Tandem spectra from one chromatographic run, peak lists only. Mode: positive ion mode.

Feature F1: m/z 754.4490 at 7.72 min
No.,mass,Intensity (%)
1,120.080,4
2,129.103,5
3,130.051,8
4,132.081,5
5,147.079,7
6,156.088,4
7,169.132,9
8,174.128,18
9,175.131,5
10,188.147,6
11,197.127,7
12,203.099,4
13,211.150,6
14,212.105,4
15,226.124,5
16,227.105,9
17,229.154,11
18,230.113,10
19,231.078,4
20,231.103,4
21,244.128,100
22,245.136,16
23,248.105,5
24,287.211,39
25,303.139,5
26,315.204,54
27,316.210,10
28,337.229,5
29,343.190,4
30,344.185,9
31,412.257,12
32,437.196,17
33,440.247,14
34,441.264,4
35,511.331,8
36,512.330,6

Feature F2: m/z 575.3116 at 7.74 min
No.,mass,Intensity (%)
1,183.151,4
2,185.059,3
3,199.109,4
4,211.144,5
5,215.139,100
6,216.142,13
7,226.156,11
8,230.115,4
9,251.147,3
10,253.119,9
11,254.153,7
12,270.145,16
13,280.205,5
14,298.140,5
15,308.195,14
16,312.195,5
17,316.188,7
18,391.233,10
19,409.245,12
20,410.243,3
21,426.266,4
22,440.247,4
23,519.288,4
24,537.303,13

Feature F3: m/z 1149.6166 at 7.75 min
No.,mass,Intensity (%)
1,215.139,15
2,245.109,9
3,254.150,20
4,280.198,8
5,308.192,19
6,309.202,7
7,316.187,10
8,326.206,7
9,344.180,8
10,351.205,12
11,391.233,9
12,409.241,27
13,410.244,14
14,519.282,16
15,537.309,19
16,545.293,13
17,561.331,7
18,562.341,10
19,594.333,11
20,620.340,16
21,638.348,66
22,639.356,32
23,640.355,7
24,662.381,11
25,834.469,15
26,835.454,7
27,835.501,8
28,852.481,100
29,853.486,35
30,854.503,10
31,891.499,40
32,892.503,15
33,893.516,12
34,1087.636,9
35,1105.637,15
36,1106.626,7

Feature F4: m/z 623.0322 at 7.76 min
No.,mass,Intensity (%)
1,204.973,3
2,245.938,4
3,269.937,4
4,287.950,4
5,289.944,6
6,331.954,9
7,351.957,8
8,352.945,3
9,353.956,4
10,373.964,4
11,393.970,22
12,395.966,5
13,413.977,12
14,415.971,13
15,455.986,18
16,457.982,6
17,475.993,21
18,477.991,37
19,478.991,4
20,540.006,100
21,541.007,11
22,558.016,30
23,559.019,3
24,623.033,80

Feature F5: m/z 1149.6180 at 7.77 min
No.,mass,Intensity (%)
1,215.138,11
2,216.143,7
3,254.145,14
4,308.195,40
5,316.188,6
6,351.205,8
7,360.190,5
8,378.167,5
9,391.229,16
10,409.242,25
11,519.289,15
12,537.303,17
13,538.308,7
14,545.297,8
15,561.345,12
16,610.345,7
17,620.341,13
18,621.337,6
19,638.350,68
20,639.354,20
21,644.377,7
22,662.397,9
23,790.466,5
24,835.444,7
25,852.480,100
26,853.487,44
27,854.487,14
28,873.480,11
29,891.492,29
30,892.497,19
31,893.490,6
32,935.479,14
33,1087.613,6
34,1105.627,20
35,1106.629,10
36,1149.601,8

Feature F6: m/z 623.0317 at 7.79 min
No.,mass,Intensity (%)
1,269.938,4
2,287.945,3
3,289.941,5
4,291.940,3
5,292.923,4
6,311.948,3
7,329.954,4
8,331.954,11
9,333.952,3
10,351.959,8
11,352.943,4
12,353.954,5
13,373.968,4
14,393.969,23
15,395.969,5
16,411.977,4
17,413.975,13
18,415.970,17
19,455.987,18
20,457.982,6
21,475.992,24
22,477.990,38
23,478.987,4
24,540.005,100
25,541.011,10
26,558.015,30
27,623.032,81

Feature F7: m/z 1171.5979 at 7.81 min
No.,mass,Intensity (%)
1,244.124,6
2,245.110,8
3,250.116,5
4,263.136,5
5,274.091,5
6,284.122,4
7,308.200,4
8,344.182,8
9,360.184,5
10,368.194,4
11,373.183,7
12,377.194,4
13,383.227,5
14,400.221,4
15,411.243,4
16,427.179,4
17,428.217,6
18,496.235,4
19,550.268,6
20,553.238,4
21,555.245,4
22,583.250,5
23,583.326,8
24,638.332,6
25,709.294,4
26,799.353,4
27,828.430,4
28,842.406,4
29,1071.592,5
30,1127.612,100
31,1128.474,5
32,1128.612,49
33,1129.619,12
34,1130.636,7
35,1169.505,7
36,1171.602,24

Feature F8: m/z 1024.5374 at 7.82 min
No.,mass,Intensity (%)
1,169.135,7
2,209.091,17
3,229.152,13
4,230.153,8
5,244.127,10
6,245.114,86
7,295.163,75
8,296.167,14
9,314.179,17
10,342.181,14
11,344.177,9
12,355.160,22
13,356.140,13
14,357.145,7
15,373.175,14
16,392.215,95
17,393.215,33
18,427.267,8
19,455.262,26
20,469.229,8
21,472.283,9
22,486.266,11
23,511.291,54
24,512.305,9
25,539.285,100
26,540.294,39
27,541.290,12
28,583.325,73
29,584.323,26
30,624.377,7
31,652.368,60
32,653.373,23
33,780.434,23
34,781.440,12
35,827.449,13
36,828.446,11

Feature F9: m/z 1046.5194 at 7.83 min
No.,mass,Intensity (%)
1,147.085,2
2,148.062,4
3,197.092,3
4,229.155,8
5,231.128,3
6,241.093,3
7,244.130,9
8,245.111,18
9,254.156,6
10,274.087,5
11,294.141,2
12,295.169,3
13,376.191,3
14,383.230,3
15,386.181,3
16,415.209,3
17,427.258,3
18,428.207,3
19,437.156,3
20,438.256,3
21,440.251,3
22,441.259,2
23,454.250,3
24,455.248,3
25,489.259,3
26,527.205,4
27,530.240,3
28,575.316,2
29,583.326,4
30,638.346,4
31,659.247,3
32,760.280,3
33,849.415,3
34,1044.406,2
35,1044.545,3
36,1046.521,100

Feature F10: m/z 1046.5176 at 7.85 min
No.,mass,Intensity (%)
1,169.133,4
2,197.131,2
3,203.100,3
4,205.092,3
5,211.141,4
6,229.152,7
7,230.114,4
8,237.132,2
9,245.112,14
10,274.105,2
11,296.207,3
12,308.196,2
13,326.172,3
14,341.184,2
15,344.191,5
16,360.188,2
17,392.219,2
18,417.186,3
19,441.228,3
20,455.263,2
21,469.231,3
22,480.282,3
23,505.212,2
24,555.194,2
25,583.323,6
26,609.357,3
27,652.368,4
28,689.270,3
29,720.377,4
30,798.335,3
31,827.424,7
32,828.430,3
33,828.459,4
34,842.289,3
35,852.492,3
36,1046.522,100

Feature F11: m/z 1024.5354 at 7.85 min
No.,mass,Intensity (%)
1,148.062,6
2,209.090,7
3,230.118,7
4,245.115,41
5,246.115,10
6,295.165,75
7,296.171,16
8,314.188,24
9,342.178,14
10,355.158,25
11,356.146,18
12,373.170,23
13,374.178,6
14,392.218,64
15,393.232,10
16,455.270,15
17,456.259,5
18,472.300,8
19,486.267,8
20,511.290,32
21,512.293,14
22,539.286,100
23,540.285,35
24,541.289,7
25,583.323,57
26,584.325,23
27,585.338,5
28,624.378,7
29,652.368,53
30,653.372,28
31,654.398,4
32,780.429,22
33,781.439,10
34,782.434,5
35,827.424,11
36,828.425,5

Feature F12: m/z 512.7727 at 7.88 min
No.,mass,Intensity (%)
1,116.068,6
2,120.083,14
3,130.068,7
4,148.059,5
5,167.119,7
6,170.122,8
7,195.086,6
8,195.115,11
9,209.087,11
10,217.130,8
11,227.104,18
12,229.151,10
13,233.168,15
14,242.152,6
15,245.114,100
16,246.118,8
17,266.114,7
18,266.133,8
19,267.136,7
20,283.129,29
21,295.172,14
22,314.198,8
23,325.158,7
24,342.180,22
25,343.184,6
26,355.161,9
27,358.214,8
28,359.208,5
29,392.186,6
30,392.218,8
31,427.270,11
32,455.260,25
33,456.263,6
34,462.251,6
35,472.294,10
36,486.276,8

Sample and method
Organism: Cutibacterium acnes
Instrument: maXis
Material: culture supernatant XAD16 extract
Method: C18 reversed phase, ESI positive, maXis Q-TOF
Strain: KPA171202
Medium: BHI liquid medium
Setting: anaerobic culture
Treatment: monoculture
Title: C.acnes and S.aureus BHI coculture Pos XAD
